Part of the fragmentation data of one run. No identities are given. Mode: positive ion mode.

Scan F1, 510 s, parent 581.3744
581.372	999
155.069	31

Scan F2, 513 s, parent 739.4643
737.418	103
701.396	94
526.022	90
487.326	147
429.286	159
371.241	93
291.219	104
265.165	112
254.146	172
233.177	398
232.132	265
221.139	251
221.118	126
215.150	94
210.118	159
199.094	164
191.769	117
188.104	271
186.125	111
177.113	819
175.134	395
175.097	98
168.107	95
166.091	480
157.124	94
146.094	289
144.078	748
133.087	999
131.071	93
124.082	208
117.091	642
102.068	162
89.061	424
87.046	148
81.032	134
80.056	116

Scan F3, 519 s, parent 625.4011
625.398	83
623.038	244
622.034	999
558.022	39
540.010	131
477.994	57
393.975	32

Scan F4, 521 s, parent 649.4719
649.470	999
647.922	32
647.412	86
646.907	156
646.405	114
645.911	39
626.347	32
463.269	29
429.288	34
291.219	30
233.175	63
210.116	27
190.115	27
178.116	30
177.112	38
175.134	61
144.079	66
133.087	120
124.081	30
117.090	116
102.067	27
89.060	77

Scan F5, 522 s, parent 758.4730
758.481	618
756.475	185
755.962	353
755.461	413
755.082	100
503.268	139
502.262	131
487.322	139
389.255	110
371.240	131
291.219	130
287.152	115
233.174	197
232.130	124
221.139	168
221.119	112
210.118	190
188.103	95
186.125	107
184.073	309
177.112	376
175.134	303
168.105	113
166.091	449
157.122	103
155.101	91
148.006	108
144.078	659
133.087	999
124.081	197
117.091	515
89.061	369
87.045	131
81.033	162
80.055	101
73.030	135

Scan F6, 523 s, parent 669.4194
669.423	999
666.236	32
626.363	33
613.331	37
601.671	29
438.291	33
429.287	44
400.266	32
372.243	41
221.131	56
188.105	55
186.124	55
177.113	79
175.132	92
166.088	94
157.123	39
146.098	37
144.078	152
133.087	158
131.072	33
117.093	105
107.071	37
102.068	94
99.082	56
89.061	130
73.027	29

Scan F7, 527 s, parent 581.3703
581.370	999
579.371	43
480.796	34
299.141	122

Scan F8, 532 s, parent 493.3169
493.317	999
474.319	28
473.333	70
472.330	165
209.053	23
208.044	42

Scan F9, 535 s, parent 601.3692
601.367	999
598.903	9
598.458	12
509.232	9
311.692	9
311.187	13
277.219	26
242.848	10
233.195	28
147.078	15
133.088	18
121.064	21
87.045	12

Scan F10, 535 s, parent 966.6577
966.656	999
962.632	9
947.677	7
946.671	7
945.665	8
906.468	7
905.465	9
764.521	7
763.517	9
298.246	10
277.211	9
255.216	24
254.212	28
133.086	8
87.046	12

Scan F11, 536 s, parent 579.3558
579.354	999
576.562	11
509.235	13
508.315	11
277.217	14
233.190	28
184.887	11
121.068	21

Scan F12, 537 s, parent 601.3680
601.367	999
599.463	74
233.189	60
165.092	58
133.085	55
121.064	69

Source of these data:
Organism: Homo sapiens
Instrument: maXis
Preparation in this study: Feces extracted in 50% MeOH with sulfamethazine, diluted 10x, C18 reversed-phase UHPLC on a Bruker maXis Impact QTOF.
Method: C18 RP-UHPLC, Bruker maXis Impact
Treatment: with buffer
Clinical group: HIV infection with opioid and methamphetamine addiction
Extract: 50% methanol
Material: feces
Study: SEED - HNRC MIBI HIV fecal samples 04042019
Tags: CMI, SEED, HIV, fecal, Human
